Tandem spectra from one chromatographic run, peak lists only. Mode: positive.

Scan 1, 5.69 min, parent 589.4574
{"peakList": [[59.062, 120], [59.070, 93], [383.148, 63], [413.253, 33], [439.191, 67], [439.201, 438], [589.458, 999]]}

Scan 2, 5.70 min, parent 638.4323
{"peakList": [[88.112, 220], [223.050, 22], [271.205, 37], [279.114, 21], [335.179, 77], [453.108, 23], [453.125, 28], [509.182, 240], [565.242, 205], [621.309, 999], [638.431, 704]]}

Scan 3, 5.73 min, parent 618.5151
{"peakList": [[88.113, 999], [149.026, 76], [391.284, 123], [558.436, 98], [562.408, 246]]}

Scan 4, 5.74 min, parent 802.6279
{"peakList": [[203.144, 51], [219.175, 999], [220.178, 702], [673.401, 21], [729.467, 90], [785.528, 429], [799.975, 34]]}

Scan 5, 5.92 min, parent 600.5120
{"peakList": [[57.071, 29], [102.129, 96], [256.256, 42], [327.251, 263], [327.272, 24], [355.278, 82], [383.313, 127], [411.337, 116], [411.357, 270], [415.248, 40], [439.379, 999], [565.416, 46], [565.483, 46], [583.486, 47], [600.519, 895]]}

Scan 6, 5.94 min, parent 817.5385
{"peakList": [[163.113, 29], [179.108, 23], [217.158, 10], [219.174, 261], [235.169, 22], [336.193, 40], [346.174, 13], [364.187, 67], [452.217, 6], [470.230, 99], [526.293, 87], [554.359, 28], [576.268, 42], [582.351, 65], [632.331, 65], [688.400, 120], [744.451, 33], [744.488, 9], [772.524, 54], [782.511, 15], [789.567, 5], [800.516, 25], [814.924, 8], [817.544, 999]]}

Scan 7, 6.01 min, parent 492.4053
{"peakList": [[60.083, 26], [102.128, 999], [251.046, 57], [307.109, 41], [363.180, 108], [419.231, 78], [475.184, 29], [475.290, 236], [492.410, 314]]}

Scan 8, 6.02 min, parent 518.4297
{"peakList": [[57.071, 16], [57.078, 21], [95.088, 16], [127.115, 68], [128.117, 37], [129.125, 19], [155.147, 58], [157.150, 21], [327.254, 156], [327.279, 37], [328.255, 257], [329.260, 422], [355.139, 16], [355.260, 23], [355.285, 262], [356.286, 649], [357.217, 26], [357.234, 68], [357.292, 772], [357.320, 23], [362.927, 31], [364.833, 32], [371.239, 93], [385.248, 32], [399.272, 72], [410.324, 67], [483.343, 118], [518.435, 999]]}

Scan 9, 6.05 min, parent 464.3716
{"peakList": [[57.074, 68], [60.067, 28], [74.098, 999], [85.102, 33], [88.115, 119], [109.096, 57], [149.023, 587], [149.045, 22], [165.040, 193], [167.030, 179], [171.135, 212], [181.031, 49], [223.070, 216], [341.027, 67], [343.015, 279], [405.314, 36], [405.352, 73], [405.377, 218], [417.318, 442], [431.080, 37], [431.091, 250], [433.258, 113], [435.338, 289], [446.367, 114], [447.113, 763], [447.342, 191], [447.367, 388], [464.367, 836]]}

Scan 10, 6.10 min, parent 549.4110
{"peakList": [[279.100, 34], [335.120, 125], [355.263, 39], [355.280, 51], [377.261, 40], [380.314, 27], [489.232, 45], [489.251, 170], [507.271, 61], [532.405, 71], [549.408, 999]]}

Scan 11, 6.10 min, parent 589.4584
{"peakList": [[59.062, 180], [59.069, 48], [589.458, 999]]}

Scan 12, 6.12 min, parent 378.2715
{"peakList": [[57.072, 13], [79.056, 19], [86.097, 34], [93.072, 13], [98.976, 11], [104.109, 17], [118.921, 36], [135.923, 9], [136.931, 13], [136.940, 17], [162.946, 260], [180.957, 57], [184.077, 14], [201.147, 9], [214.949, 12], [216.959, 10], [222.019, 45], [240.025, 31], [240.950, 10], [246.151, 27], [255.981, 21], [256.962, 75], [257.967, 59], [259.154, 23], [259.943, 10], [262.253, 11], [264.268, 193], [275.982, 30], [278.283, 18], [297.014, 11], [308.222, 14], [343.241, 30], [348.736, 12], [360.264, 12], [369.265, 281], [378.273, 999]]}

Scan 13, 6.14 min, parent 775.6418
{"peakList": [[184.074, 239], [717.590, 999], [775.642, 121]]}

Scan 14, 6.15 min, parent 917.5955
{"peakList": [[163.116, 13], [184.077, 14], [217.158, 40], [219.173, 226], [245.154, 17], [263.175, 15], [307.114, 31], [346.178, 22], [362.164, 31], [362.178, 25], [363.187, 37], [468.223, 14], [469.221, 14], [524.279, 27], [525.271, 22], [525.291, 27], [564.352, 132], [580.338, 23], [581.356, 44], [686.360, 27], [686.397, 17], [687.376, 20], [717.592, 47], [739.568, 53], [739.598, 16], [742.443, 54], [743.447, 118], [782.493, 62], [798.537, 13], [799.514, 517], [799.558, 31], [813.516, 26], [855.500, 26], [857.528, 79], [900.513, 13], [917.597, 999]]}

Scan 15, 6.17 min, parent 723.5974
{"peakList": [[510.522, 23], [516.517, 9], [534.505, 17], [534.543, 8], [540.531, 117], [664.523, 270], [721.250, 8], [723.594, 999]]}

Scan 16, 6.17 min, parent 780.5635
{"peakList": [[146.981, 74], [575.506, 163], [597.484, 799], [721.474, 999], [739.566, 49], [778.051, 38]]}

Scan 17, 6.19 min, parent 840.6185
{"peakList": [[184.073, 117], [449.344, 22], [739.570, 24], [782.567, 999], [840.620, 213]]}

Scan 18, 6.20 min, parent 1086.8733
{"peakList": [[104.106, 55], [184.073, 177], [680.491, 84], [681.482, 42], [717.588, 999], [728.561, 43], [739.567, 912], [740.587, 131], [741.576, 44], [780.547, 110], [782.586, 95], [804.563, 30], [900.642, 48], [1045.381, 121], [1055.658, 35], [1066.056, 158], [1086.867, 773]]}

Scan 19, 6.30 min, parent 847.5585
{"peakList": [[163.111, 26], [179.105, 26], [193.121, 57], [217.157, 91], [219.173, 445], [234.158, 21], [235.169, 20], [249.184, 72], [260.165, 26], [307.117, 67], [346.177, 70], [362.171, 55], [363.177, 67], [468.219, 24], [469.221, 21], [508.287, 23], [524.276, 64], [525.277, 34], [525.296, 32], [552.342, 46], [564.342, 163], [580.341, 30], [581.343, 92], [632.324, 33], [686.371, 75], [687.383, 39], [742.443, 119], [743.447, 258], [782.511, 82], [798.503, 89], [799.511, 999], [847.558, 880]]}

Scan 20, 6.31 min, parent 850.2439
{"peakList": [[73.052, 8], [147.070, 14], [149.044, 14], [207.034, 13], [223.072, 49], [225.036, 13], [266.997, 28], [281.053, 48], [297.076, 27], [297.097, 19], [299.066, 31], [340.999, 17], [341.021, 41], [355.068, 299], [359.035, 13], [363.173, 13], [371.101, 163], [389.114, 18], [415.025, 18], [415.042, 9], [429.086, 154], [445.118, 142], [445.142, 9], [503.090, 37], [503.121, 15], [519.131, 56], [580.545, 16], [581.533, 27], [705.122, 30], [722.158, 6], [746.055, 12], [785.528, 19], [815.192, 90], [815.222, 85], [833.356, 13], [850.255, 999]]}

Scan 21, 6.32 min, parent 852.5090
{"peakList": [[223.058, 11], [266.995, 12], [281.053, 14], [341.018, 16], [343.013, 15], [355.067, 21], [356.074, 16], [357.072, 37], [370.176, 24], [371.101, 47], [372.102, 23], [373.097, 36], [382.177, 17], [416.169, 12], [429.091, 17], [430.091, 16], [431.090, 12], [445.132, 16], [446.123, 15], [447.118, 11], [505.110, 13], [601.347, 374], [602.359, 50], [602.392, 12], [604.342, 21], [632.345, 13], [632.370, 60], [633.336, 128], [763.429, 18], [764.417, 17], [764.448, 21], [817.196, 36], [817.221, 40], [822.498, 246], [849.769, 21], [852.511, 999]]}

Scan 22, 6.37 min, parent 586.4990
{"peakList": [[59.063, 80], [60.067, 11], [88.113, 303], [127.111, 7], [327.254, 44], [383.312, 28], [397.295, 24], [397.334, 16], [413.268, 57], [414.274, 10], [425.317, 13], [425.363, 103], [569.419, 50], [569.450, 11], [586.494, 999]]}

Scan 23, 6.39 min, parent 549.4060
{"peakList": [[204.978, 22], [317.102, 27], [355.285, 77], [377.124, 30], [377.253, 30], [377.274, 45], [383.311, 70], [405.297, 31], [489.252, 112], [489.270, 23], [490.246, 23], [507.242, 35], [531.506, 47], [532.278, 47], [532.390, 12], [532.412, 106], [549.413, 999]]}

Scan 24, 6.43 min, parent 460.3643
{"peakList": [[57.073, 102], [57.083, 22], [70.053, 32], [71.051, 77], [85.105, 26], [99.079, 29], [127.113, 128], [137.132, 34], [149.027, 23], [155.143, 60], [157.048, 36], [271.190, 704], [299.184, 89], [299.219, 999], [299.247, 48], [299.270, 50], [327.254, 872], [338.971, 35], [355.237, 54], [355.254, 54], [355.284, 624], [425.315, 177]]}

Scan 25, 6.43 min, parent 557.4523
{"peakList": [[59.063, 551], [127.073, 18], [413.272, 98], [557.454, 999]]}

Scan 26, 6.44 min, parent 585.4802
{"peakList": [[59.064, 246], [585.486, 999]]}

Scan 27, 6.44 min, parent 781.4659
{"peakList": [[59.062, 86], [327.282, 134], [455.145, 158], [579.536, 999], [764.554, 488], [764.588, 257], [781.471, 545]]}

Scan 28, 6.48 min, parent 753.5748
{"peakList": [[570.522, 554], [579.538, 57], [580.540, 56], [581.541, 363], [694.515, 999], [695.521, 20]]}

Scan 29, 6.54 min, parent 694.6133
{"peakList": [[133.086, 21], [327.201, 72], [579.535, 999], [694.617, 600]]}

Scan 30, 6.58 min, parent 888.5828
{"peakList": [[59.063, 50], [299.224, 21], [327.255, 22], [365.143, 20], [413.276, 31], [427.311, 30], [432.853, 34], [455.347, 22], [554.221, 111], [555.225, 29], [555.258, 19], [558.199, 58], [579.521, 39], [580.549, 37], [713.472, 57], [727.486, 25], [727.507, 61], [741.457, 33], [741.505, 73], [755.544, 23], [769.546, 242], [801.534, 29], [806.522, 41], [824.469, 53], [825.479, 241], [826.444, 112], [826.485, 203], [827.463, 53], [828.451, 133], [828.488, 77], [830.483, 53], [846.487, 36], [847.437, 48], [866.484, 30], [871.596, 82], [888.593, 999]]}

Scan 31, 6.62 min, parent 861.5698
{"peakList": [[163.112, 39], [184.072, 158], [203.149, 32], [219.173, 344], [263.200, 42], [363.165, 43], [471.326, 33], [471.415, 33], [478.326, 33], [524.279, 35], [532.228, 98], [535.293, 61], [552.337, 94], [552.357, 69], [579.275, 37], [579.528, 137], [580.335, 64], [580.528, 89], [632.334, 119], [687.402, 80], [715.457, 221], [742.453, 34], [742.528, 41], [743.444, 52], [760.581, 999], [770.511, 174], [779.623, 42], [798.504, 107], [798.535, 75], [799.388, 75], [799.503, 343], [801.535, 132], [802.481, 91], [805.380, 97], [817.547, 635], [825.462, 54]]}

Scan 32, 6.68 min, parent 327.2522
{"peakList": [[57.073, 116], [59.063, 28], [67.061, 30], [109.105, 11], [127.114, 146], [137.028, 25], [152.061, 100], [168.060, 19], [204.941, 10], [215.026, 32], [224.963, 43], [224.983, 49], [233.043, 11], [251.053, 29], [266.994, 24], [267.010, 24], [309.175, 13], [327.254, 999]]}

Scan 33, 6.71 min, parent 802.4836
{"peakList": [[219.177, 167], [220.182, 31], [445.205, 300], [463.215, 128], [532.232, 395], [550.256, 99], [715.427, 37], [715.458, 492], [715.484, 170], [802.487, 999]]}

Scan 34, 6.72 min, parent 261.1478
{"peakList": [[98.977, 999], [99.984, 483], [140.008, 235], [141.006, 555], [159.002, 250], [159.033, 141], [159.044, 125], [160.003, 188], [160.036, 188], [178.045, 132], [201.059, 70], [220.061, 147], [261.145, 80]]}

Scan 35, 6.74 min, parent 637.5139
{"peakList": [[59.063, 999], [111.075, 53], [117.091, 219], [169.189, 264], [349.188, 378], [521.367, 231], [581.248, 122]]}

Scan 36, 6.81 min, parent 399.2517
{"peakList": [[180.975, 94], [199.072, 158], [234.898, 43], [256.965, 374], [299.163, 243], [338.966, 985], [356.981, 80], [399.246, 999]]}

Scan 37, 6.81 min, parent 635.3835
{"peakList": [[88.111, 115], [131.083, 35], [173.151, 161], [235.050, 281], [291.123, 156], [347.171, 882], [347.191, 228], [403.239, 999], [459.299, 196], [635.390, 863]]}

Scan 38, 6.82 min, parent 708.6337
{"peakList": [[88.112, 115], [88.123, 22], [89.061, 13], [133.081, 14], [133.089, 42], [177.111, 24], [221.131, 15], [326.155, 12], [327.183, 30], [327.202, 137], [407.257, 18], [579.535, 22], [691.413, 18], [708.633, 999]]}

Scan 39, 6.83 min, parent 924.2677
{"peakList": [[221.084, 14], [223.065, 36], [239.093, 9], [267.005, 11], [281.047, 31], [297.080, 21], [341.018, 62], [355.070, 270], [359.026, 9], [359.038, 21], [371.099, 228], [429.089, 201], [429.122, 6], [445.119, 153], [503.108, 33], [519.125, 13], [601.334, 14], [601.364, 10], [651.145, 35], [808.550, 8], [810.542, 16], [889.212, 78], [889.240, 62], [889.266, 14], [924.265, 999]]}

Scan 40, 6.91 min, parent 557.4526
{"peakList": [[59.062, 468], [557.459, 999]]}

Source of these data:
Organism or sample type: Homo sapiens
Method: positive mode
Clinical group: proliferative diabetic retinopathy
Material: vitreous body
Study: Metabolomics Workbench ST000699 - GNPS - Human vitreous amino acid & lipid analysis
